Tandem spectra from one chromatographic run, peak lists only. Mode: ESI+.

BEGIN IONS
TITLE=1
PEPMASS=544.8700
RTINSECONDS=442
518.351 100
117.096 83
375.208 69
511.342 62
433.245 59
487.278 57
523.331 53
505.323 52
511.833 46
543.310 44
317.155 43
99.085 41
518.846 41
491.287 38
389.255 35
175.136 35
519.324 35
103.043 31
131.073 31
104.111 30
543.359 27
255.163 25
END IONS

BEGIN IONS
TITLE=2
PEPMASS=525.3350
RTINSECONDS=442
525.335 100
184.077 37
104.112 11
489.325 6
496.331 5
496.835 4
341.311 3
125.005 3
185.080 2
506.366 2
490.327 2
505.308 2
489.827 2
117.097 2
455.333 2
389.212 2
523.333 2
331.175 2
86.101 2
447.250 2
389.250 2
131.073 2
END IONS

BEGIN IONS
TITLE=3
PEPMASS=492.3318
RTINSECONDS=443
131.076 100
155.014 42
489.358 40
123.046 39
121.105 37
403.226 35
489.325 34
213.168 33
END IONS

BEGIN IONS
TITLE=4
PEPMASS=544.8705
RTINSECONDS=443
487.278 100
511.345 90
523.333 65
505.316 62
518.347 47
491.291 46
175.136 44
433.246 43
104.112 41
542.350 41
117.097 39
511.835 38
543.315 37
375.199 37
543.368 36
491.255 34
541.341 34
541.841 33
519.341 32
131.075 30
103.043 28
488.283 27
END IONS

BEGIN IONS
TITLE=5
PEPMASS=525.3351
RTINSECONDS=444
525.335 100
184.078 21
104.113 4
496.336 3
496.834 3
489.327 2
117.061 2
447.260 2
389.214 2
341.306 2
175.138 1
505.318 1
389.253 1
489.831 1
125.004 1
117.095 1
185.081 1
331.174 1
255.161 1
233.179 1
523.337 1
86.100 1
END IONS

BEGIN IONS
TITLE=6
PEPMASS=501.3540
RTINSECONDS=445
501.358 100
467.312 29
499.380 15
467.814 13
499.338 10
468.315 6
131.074 6
498.363 3
201.100 2
END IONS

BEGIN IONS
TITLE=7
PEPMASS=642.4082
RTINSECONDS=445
642.408 100
469.368 27
606.399 24
165.095 22
606.894 17
131.074 16
470.369 9
607.391 7
199.025 3
346.275 3
117.097 3
103.080 3
175.138 3
375.244 2
607.897 2
639.383 2
189.117 2
166.100 2
357.234 2
640.428 2
279.235 2
639.480 2
END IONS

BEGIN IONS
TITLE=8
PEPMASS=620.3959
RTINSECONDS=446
620.395 100
584.387 22
131.075 18
584.889 13
585.390 8
353.203 2
617.406 2
585.891 2
617.441 2
103.078 2
201.099 2
259.143 2
230.122 2
385.214 1
115.080 1
327.185 1
618.439 1
172.080 1
189.114 1
371.220 1
132.078 1
617.362 1
END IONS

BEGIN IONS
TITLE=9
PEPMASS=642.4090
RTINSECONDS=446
642.409 100
469.367 28
165.095 19
606.399 18
606.898 13
131.074 11
607.405 5
470.371 5
357.232 3
199.024 3
117.096 3
189.116 3
339.224 3
639.407 2
166.099 2
279.236 2
341.127 2
375.252 1
640.394 1
175.138 1
613.406 1
337.239 1
END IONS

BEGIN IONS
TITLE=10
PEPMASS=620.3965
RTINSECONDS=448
620.395 100
584.388 17
584.888 10
131.074 8
585.387 4
353.202 3
103.080 3
371.211 2
117.096 2
175.138 2
617.402 2
555.369 2
540.010 1
585.880 1
347.166 1
189.117 1
165.096 1
618.399 1
157.107 1
195.008 1
617.360 1
193.122 1
END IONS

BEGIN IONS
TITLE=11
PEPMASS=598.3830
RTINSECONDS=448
598.383 100
562.370 19
562.872 12
131.076 9
563.378 7
117.094 3
563.878 2
103.080 2
189.117 2
175.137 2
569.377 1
533.351 1
462.278 1
177.116 1
299.263 1
99.086 1
201.100 1
230.120 1
115.082 1
595.305 1
337.257 1
132.079 1
END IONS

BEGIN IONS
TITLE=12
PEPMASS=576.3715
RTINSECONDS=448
576.370 100
540.360 23
540.860 13
131.075 10
541.363 6
541.862 3
175.139 3
117.095 2
189.114 2
259.140 2
230.123 2
194.112 2
99.086 2
103.080 2
573.376 2
201.102 2
385.218 1
574.359 1
171.103 1
161.136 1
327.169 1
115.078 1
END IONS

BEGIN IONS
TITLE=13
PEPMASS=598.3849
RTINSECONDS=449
598.382 100
562.374 15
562.875 8
131.075 5
563.375 4
117.096 4
569.382 2
569.886 2
103.079 2
175.139 2
233.179 1
157.128 1
595.393 1
186.129 1
457.334 1
403.234 1
115.080 1
535.307 1
478.286 1
562.277 1
147.066 1
570.391 1
END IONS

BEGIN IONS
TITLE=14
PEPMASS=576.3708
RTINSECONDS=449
576.370 100
540.361 24
540.861 12
541.366 6
131.074 6
117.096 3
103.081 2
573.341 2
375.201 2
574.362 1
573.385 1
540.305 1
175.142 1
547.873 1
233.181 1
201.101 1
547.359 1
189.114 1
512.352 1
END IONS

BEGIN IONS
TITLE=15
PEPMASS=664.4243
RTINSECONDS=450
664.422 100
117.095 5
635.416 4
175.138 3
628.405 3
628.917 3
635.926 2
131.076 2
233.181 2
661.447 2
435.227 2
662.424 2
612.411 2
103.045 1
629.408 1
628.871 1
371.248 1
186.131 1
377.182 1
149.101 1
255.167 1
551.302 1
END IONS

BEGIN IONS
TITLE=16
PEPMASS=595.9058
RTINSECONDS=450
562.372 100
131.075 70
562.873 59
117.095 54
569.385 31
563.377 29
175.136 29
419.231 20
594.365 16
592.378 15
361.184 14
303.146 13
233.180 12
291.221 11
593.345 11
313.203 11
151.080 11
103.043 11
477.269 10
457.335 10
163.101 10
99.085 9
END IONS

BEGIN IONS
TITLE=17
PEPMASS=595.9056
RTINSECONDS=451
562.375 100
117.096 84
562.874 71
569.382 53
131.075 49
175.137 48
361.185 37
477.276 35
233.175 30
592.396 30
103.044 29
419.231 28
593.352 25
569.877 21
563.371 20
535.323 19
525.343 17
118.099 16
313.207 15
205.111 15
331.207 15
87.049 14
END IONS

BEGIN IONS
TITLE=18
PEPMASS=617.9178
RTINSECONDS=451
117.095 100
584.389 96
131.074 70
591.397 68
175.138 64
614.410 60
347.171 50
463.251 41
584.885 36
233.176 36
289.131 34
87.048 30
579.345 30
615.382 29
103.044 28
115.080 28
405.215 27
584.344 25
157.126 25
521.292 24
585.384 23
103.080 23
END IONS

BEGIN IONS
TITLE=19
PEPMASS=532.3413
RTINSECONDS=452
532.344 100
496.333 54
496.834 29
497.338 8
131.074 6
497.837 4
447.293 2
529.347 2
117.098 2
505.327 2
259.139 1
331.207 1
403.229 1
519.312 1
467.309 1
230.124 1
389.256 1
121.107 1
END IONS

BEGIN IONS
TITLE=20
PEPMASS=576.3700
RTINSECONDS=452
576.369 100
540.359 3
117.096 3
540.863 2
175.136 2
547.869 1
547.369 1
103.044 1
433.244 1
549.329 1
375.199 1
317.159 1
548.369 1
573.373 1
313.203 1
541.364 1
276.069 1
491.288 1
574.362 1
371.245 1
573.341 1
131.076 1
END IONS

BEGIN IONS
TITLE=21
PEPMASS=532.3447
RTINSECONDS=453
532.342 100
496.333 47
496.835 29
497.334 10
131.074 6
497.840 2
403.229 2
327.183 2
443.266 2
389.255 2
467.315 1
201.098 1
530.349 1
529.357 1
117.095 1
505.322 1
496.257 1
109.106 1
142.944 1
END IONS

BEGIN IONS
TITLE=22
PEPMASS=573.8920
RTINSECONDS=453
117.095 100
547.369 100
540.356 99
175.139 73
375.200 69
549.323 44
572.336 44
540.859 43
103.044 42
233.179 40
491.288 36
547.866 35
108.090 34
131.075 32
276.069 31
157.126 30
313.202 29
570.361 27
317.162 27
548.372 26
492.293 26
433.249 26
END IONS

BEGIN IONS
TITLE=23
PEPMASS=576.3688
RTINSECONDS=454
576.370 100
547.364 3
540.356 2
117.094 2
375.202 2
175.137 2
547.866 2
540.861 2
103.043 2
433.242 1
233.176 1
549.324 1
491.281 1
131.075 1
389.253 1
573.353 1
492.302 1
317.161 1
541.360 1
216.104 1
235.212 1
548.367 1
END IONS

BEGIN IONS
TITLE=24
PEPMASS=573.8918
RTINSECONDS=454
117.094 100
547.366 88
175.137 69
547.872 68
375.203 63
433.243 63
540.364 62
317.161 54
491.285 53
572.340 45
103.043 41
371.244 36
540.858 31
548.373 30
331.213 28
299.148 27
157.128 26
233.182 24
313.201 24
549.331 24
99.084 22
87.049 22
END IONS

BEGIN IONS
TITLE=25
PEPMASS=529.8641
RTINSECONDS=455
496.332 100
496.833 56
131.075 23
497.332 14
142.941 5
467.309 4
527.359 4
403.231 4
526.337 4
103.078 3
END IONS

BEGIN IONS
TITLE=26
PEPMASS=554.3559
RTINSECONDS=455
554.357 100
117.094 4
518.848 3
518.349 3
525.357 3
525.852 3
331.176 2
233.182 2
175.137 1
157.127 1
99.085 1
389.218 1
131.074 1
447.268 1
519.341 1
95.089 1
505.304 1
526.359 1
251.098 1
498.992 1
487.319 1
END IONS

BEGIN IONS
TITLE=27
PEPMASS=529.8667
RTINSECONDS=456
496.331 100
496.833 54
131.076 20
142.944 14
497.340 12
117.097 10
175.138 7
201.101 6
59.057 6
389.258 5
496.605 5
END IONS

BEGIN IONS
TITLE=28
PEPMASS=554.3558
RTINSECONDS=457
554.356 100
525.855 4
525.351 3
117.095 2
389.216 2
175.139 2
87.048 2
518.842 2
518.340 2
487.328 1
526.357 1
331.210 1
505.306 1
447.259 1
89.064 1
131.072 1
117.057 1
552.335 1
371.243 1
519.350 1
331.176 1
255.163 1
END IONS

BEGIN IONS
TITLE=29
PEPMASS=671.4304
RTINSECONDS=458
671.431 100
131.075 12
635.921 11
635.417 10
636.422 3
636.928 2
189.118 2
668.408 2
103.078 2
669.444 1
117.095 1
151.117 1
END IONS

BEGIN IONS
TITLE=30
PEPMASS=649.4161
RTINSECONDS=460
649.415 100
613.407 12
131.075 12
613.908 9
614.409 5
175.135 4
647.451 3
117.093 3
189.117 2
614.909 2
233.182 2
646.470 1
470.372 1
646.419 1
132.081 1
279.237 1
103.080 1
327.184 1
335.260 1
195.125 1
END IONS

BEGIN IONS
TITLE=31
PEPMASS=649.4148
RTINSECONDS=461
649.417 100
613.409 6
335.259 6
131.074 5
613.909 5
117.096 4
647.444 3
175.137 3
620.410 2
647.381 2
103.044 2
336.257 1
233.180 1
637.375 1
81.036 1
646.466 1
103.081 1
646.402 1
620.914 1
87.050 1
614.407 1
614.913 1
END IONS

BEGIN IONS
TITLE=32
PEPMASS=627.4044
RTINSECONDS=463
627.403 100
117.096 3
598.393 3
591.388 3
175.137 2
131.077 2
419.225 2
477.266 2
591.893 1
598.901 1
593.351 1
361.185 1
99.086 1
535.304 1
335.192 1
233.178 1
317.184 1
103.044 1
87.048 1
429.280 1
389.256 1
186.130 1
END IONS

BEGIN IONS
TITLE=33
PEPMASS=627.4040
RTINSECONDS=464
627.402 100
117.095 3
175.137 2
598.401 2
591.388 2
535.306 1
361.189 1
419.226 1
313.198 1
477.270 1
598.905 1
233.177 1
331.212 1
591.898 1
157.128 1
593.353 1
255.159 1
131.074 1
103.043 1
186.127 1
389.252 1
303.144 1
END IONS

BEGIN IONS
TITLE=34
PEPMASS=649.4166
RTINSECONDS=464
649.416 100
117.095 3
175.138 3
347.174 3
620.409 2
131.074 2
521.293 2
620.918 2
463.253 2
613.403 2
103.044 2
579.335 2
157.109 1
233.176 1
647.449 1
405.216 1
389.255 1
335.261 1
637.378 1
471.383 1
289.129 1
87.049 1
END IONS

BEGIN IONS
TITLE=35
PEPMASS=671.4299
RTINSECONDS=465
671.428 100
175.137 4
117.093 4
233.178 3
635.416 2
449.236 2
348.291 2
391.197 2
565.322 2
131.073 2
507.279 2
333.153 2
623.354 2
642.927 1
669.384 1
176.142 1
99.083 1
371.247 1
103.044 1
447.292 1
81.036 1
186.132 1
END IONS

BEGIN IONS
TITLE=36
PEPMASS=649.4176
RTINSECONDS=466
649.416 100
471.382 4
117.095 4
175.138 3
637.372 2
620.913 2
647.436 2
131.074 2
389.254 2
521.291 2
405.213 2
579.339 2
613.911 1
647.396 1
621.423 1
472.387 1
646.470 1
620.411 1
186.129 1
233.180 1
463.257 1
347.165 1
END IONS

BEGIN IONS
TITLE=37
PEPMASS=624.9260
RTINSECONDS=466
622.031 100
117.096 97
175.138 88
419.230 66
598.401 62
477.269 43
621.409 40
103.043 37
621.922 35
598.908 34
233.178 33
361.191 33
593.352 31
389.253 31
115.081 30
186.131 29
313.203 29
131.075 29
623.379 25
535.311 25
147.071 25
591.390 24
END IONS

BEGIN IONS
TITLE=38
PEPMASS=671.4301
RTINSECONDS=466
671.431 100
117.096 6
131.074 4
635.410 4
642.422 4
623.363 3
669.411 2
175.135 2
115.081 2
389.255 2
313.201 2
447.295 2
565.321 2
103.044 1
233.176 1
348.289 1
449.242 1
635.921 1
635.886 1
158.079 1
371.241 1
507.278 1
END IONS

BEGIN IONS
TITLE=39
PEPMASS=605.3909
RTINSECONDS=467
605.390 100
165.096 4
576.391 3
175.136 2
117.095 2
375.201 2
433.243 2
569.379 2
103.043 1
491.281 1
233.179 1
576.882 1
549.325 1
317.161 1
186.128 1
389.250 1
547.694 1
87.049 1
131.076 1
602.713 1
313.201 1
569.882 1
END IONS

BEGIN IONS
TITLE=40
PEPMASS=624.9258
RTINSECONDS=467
117.095 100
622.029 99
598.404 81
621.412 56
598.904 48
175.137 43
621.915 43
591.897 41
535.317 30
115.081 27
87.048 26
477.272 26
593.350 26
361.181 25
103.043 25
622.420 24
131.076 21
157.110 20
429.287 20
147.073 19
623.039 19
233.180 18
END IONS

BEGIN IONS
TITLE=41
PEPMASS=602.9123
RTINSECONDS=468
117.095 100
576.389 96
165.095 77
175.138 74
233.180 72
103.044 71
576.884 62
491.286 61
433.241 60
549.326 52
375.202 50
389.253 44
599.915 39
186.128 38
569.381 36
599.399 34
313.201 33
99.085 31
601.348 29
115.080 26
291.223 25
87.048 24
END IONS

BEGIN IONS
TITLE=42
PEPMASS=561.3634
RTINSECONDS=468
561.365 100
525.354 41
525.853 27
526.354 10
131.076 10
558.364 9
558.025 5
559.356 3
103.079 3
558.694 3
526.857 3
559.325 2
505.338 2
527.362 2
559.026 2
157.127 2
331.204 2
175.140 2
403.232 2
313.196 2
181.084 2
327.181 2
END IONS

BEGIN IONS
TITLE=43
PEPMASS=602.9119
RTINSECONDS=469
117.095 100
576.393 72
175.139 70
549.327 60
576.884 60
103.045 57
491.285 53
165.095 51
375.205 51
433.243 46
233.178 41
313.203 39
569.386 38
255.157 35
599.404 31
157.125 29
389.250 29
131.077 27
601.375 26
599.910 25
161.083 24
447.299 24
END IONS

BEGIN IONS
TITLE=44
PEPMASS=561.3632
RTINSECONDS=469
561.365 100
525.355 33
525.856 14
558.359 14
526.356 10
131.076 9
558.026 9
559.352 5
558.699 4
175.140 3
526.857 3
559.036 3
117.097 2
327.178 2
230.117 2
403.220 2
558.647 2
389.249 2
331.217 2
END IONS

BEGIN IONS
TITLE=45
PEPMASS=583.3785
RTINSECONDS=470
583.377 100
554.379 4
117.096 3
554.876 2
547.368 2
175.135 2
389.217 2
447.257 2
233.178 2
563.350 1
555.383 1
131.075 1
117.057 1
547.870 1
505.301 1
371.244 1
528.016 1
545.380 1
447.288 1
548.374 1
555.870 1
99.086 1
END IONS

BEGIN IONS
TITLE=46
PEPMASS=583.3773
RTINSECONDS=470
583.377 100
554.372 5
554.875 4
117.095 3
175.136 2
555.374 2
563.354 2
505.298 2
389.221 2
117.059 2
131.075 1
447.259 1
547.359 1
331.209 1
331.174 1
99.084 1
545.368 1
233.179 1
547.875 1
115.083 1
313.201 1
506.303 1
END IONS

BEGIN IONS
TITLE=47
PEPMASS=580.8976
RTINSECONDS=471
554.377 100
554.876 75
389.220 63
117.096 56
563.344 45
447.258 41
233.175 40
175.137 37
331.183 35
547.367 33
505.297 30
545.369 29
117.058 27
555.381 27
157.109 22
547.877 22
579.347 22
371.245 21
389.260 20
255.158 20
131.074 19
577.900 19
END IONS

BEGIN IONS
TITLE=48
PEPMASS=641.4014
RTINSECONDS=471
641.402 100
131.074 17
605.894 14
605.388 14
638.393 14
638.905 10
639.395 10
606.387 8
103.080 5
117.095 5
189.116 4
255.163 4
99.084 4
175.138 4
103.044 3
405.218 3
81.037 3
429.287 3
637.384 3
165.096 3
612.902 3
END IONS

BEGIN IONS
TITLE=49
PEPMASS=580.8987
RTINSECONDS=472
554.373 100
117.095 54
554.877 46
389.218 42
505.296 39
563.338 34
577.393 33
447.256 31
175.139 31
117.059 28
233.176 27
555.386 26
579.353 19
547.366 17
545.372 16
157.113 14
561.802 12
577.896 12
506.304 11
END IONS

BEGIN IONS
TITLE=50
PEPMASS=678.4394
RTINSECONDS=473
678.437 100
642.423 7
131.075 6
175.136 6
642.927 5
117.097 5
233.180 4
676.421 3
99.085 2
643.429 2
133.090 2
103.042 2
579.342 2
87.049 2
649.436 1
157.128 1
385.220 1
463.246 1
675.446 1
637.381 1
81.038 1
255.155 1
END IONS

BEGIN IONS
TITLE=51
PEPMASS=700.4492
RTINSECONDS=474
700.451 100
175.138 4
117.096 4
671.450 2
103.043 2
233.180 2
186.129 2
131.075 2
681.408 2
507.274 2
565.327 2
99.084 2
331.210 2
449.237 1
664.441 1
313.203 1
115.080 1
157.108 1
665.437 1
447.303 1
671.951 1
158.080 1
END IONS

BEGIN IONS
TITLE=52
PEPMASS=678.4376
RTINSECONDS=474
678.438 100
175.137 3
233.178 3
117.093 3
131.076 3
186.128 2
642.437 2
313.206 2
676.421 2
103.045 2
649.942 1
637.375 1
405.215 1
675.440 1
347.172 1
99.088 1
642.924 1
463.254 1
331.214 1
289.129 1
649.433 1
643.434 1
END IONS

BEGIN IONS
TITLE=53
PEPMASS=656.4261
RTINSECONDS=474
656.425 100
117.095 5
620.414 4
131.075 3
620.912 3
175.137 2
108.091 1
535.309 1
593.355 1
233.178 1
157.128 1
313.195 1
627.420 1
291.220 1
477.270 1
99.083 1
371.248 1
103.080 1
653.408 1
81.038 1
627.919 1
621.420 1
END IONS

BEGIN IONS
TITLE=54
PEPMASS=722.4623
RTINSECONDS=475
722.464 100
117.096 7
175.137 3
686.924 2
103.044 2
157.108 2
667.390 2
233.179 2
157.128 2
313.204 2
551.304 2
115.079 2
447.295 2
693.948 2
87.049 2
133.092 2
389.254 1
99.086 1
435.220 1
609.350 1
377.174 1
720.490 1
END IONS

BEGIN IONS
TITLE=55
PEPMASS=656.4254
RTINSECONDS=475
656.424 100
117.095 4
175.138 3
627.424 3
620.413 2
131.075 2
651.402 2
103.045 2
361.188 2
593.356 1
620.917 1
371.242 1
303.146 1
627.927 1
621.418 1
419.232 1
157.127 1
103.079 1
535.307 1
389.254 1
477.269 1
331.211 1
END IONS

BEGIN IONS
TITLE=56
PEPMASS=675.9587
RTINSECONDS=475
117.095 100
175.137 88
233.178 65
157.128 45
579.335 44
672.450 44
463.251 38
347.170 36
115.081 36
131.075 35
389.246 34
103.044 32
649.940 32
642.427 31
405.212 29
521.294 29
649.432 29
447.302 27
642.928 26
637.373 26
87.049 24
673.440 24
END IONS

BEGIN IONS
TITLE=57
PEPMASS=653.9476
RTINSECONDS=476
117.096 100
175.138 94
627.428 65
650.426 55
103.044 53
131.074 47
419.229 47
593.352 44
157.126 43
620.406 41
620.915 37
627.919 36
651.387 35
477.267 35
628.436 30
371.243 30
313.199 30
233.178 29
157.106 29
186.131 29
621.419 29
99.086 28
END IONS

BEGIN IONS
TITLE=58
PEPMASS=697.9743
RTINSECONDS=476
694.463 100
694.963 52
117.096 39
175.137 38
671.445 24
449.237 22
87.049 19
233.178 15
693.966 15
313.199 15
103.044 14
695.462 14
389.255 13
623.364 13
157.109 13
507.281 13
681.405 12
333.152 12
671.947 12
664.410 12
565.331 12
447.297 10
END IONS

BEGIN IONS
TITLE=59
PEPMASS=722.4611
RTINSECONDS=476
722.463 100
117.096 8
233.178 4
175.137 4
667.395 4
99.084 4
377.181 3
609.345 3
186.128 3
87.049 3
103.044 3
435.223 3
493.260 2
389.254 2
689.429 2
157.108 2
686.417 2
131.077 2
313.205 2
133.091 2
693.459 2
331.214 2
END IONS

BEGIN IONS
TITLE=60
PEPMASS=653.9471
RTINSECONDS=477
117.095 100
175.137 57
233.178 47
627.422 42
103.043 31
535.314 30
593.354 30
627.923 28
419.228 27
361.184 26
651.396 26
650.434 26
331.213 22
477.264 20
87.048 19
205.110 19
157.109 18
389.252 18
594.354 18
371.242 18
255.164 17
313.201 17
END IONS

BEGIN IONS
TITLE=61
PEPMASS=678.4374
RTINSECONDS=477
678.437 100
117.096 4
175.137 3
405.210 2
649.433 2
157.109 2
521.293 2
233.177 2
637.377 2
463.255 2
389.253 2
131.075 2
186.128 2
579.336 1
447.296 1
313.204 1
103.045 1
347.167 1
331.209 1
215.149 1
649.937 1
99.084 1
END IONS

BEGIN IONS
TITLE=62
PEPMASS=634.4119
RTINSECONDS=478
634.411 100
117.095 5
175.138 3
605.404 2
631.445 2
491.285 2
433.243 2
157.128 2
607.364 2
549.325 1
103.043 1
131.075 1
598.402 1
99.084 1
632.454 1
313.202 1
233.177 1
375.205 1
255.162 1
605.917 1
389.253 1
317.161 1
END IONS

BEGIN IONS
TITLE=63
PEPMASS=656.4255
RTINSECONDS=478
656.425 100
117.095 4
103.043 2
175.138 2
627.420 2
477.272 2
361.186 2
593.353 2
419.229 2
627.923 2
651.391 1
535.311 1
233.179 1
157.126 1
313.201 1
389.255 1
447.297 1
147.071 1
371.242 1
81.035 1
99.085 1
303.146 1
END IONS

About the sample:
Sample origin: Mus musculus
Mass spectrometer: impact
Sample: latitude and longitude as deposited: 32.84 N, 117.26 W; time: day 21 post-infection; extract: 50% methanol; material: feces; method: LC-MS C18 positive ESI, maXis Impact; infection phase: post; health: healthy; treatment: uninfected control
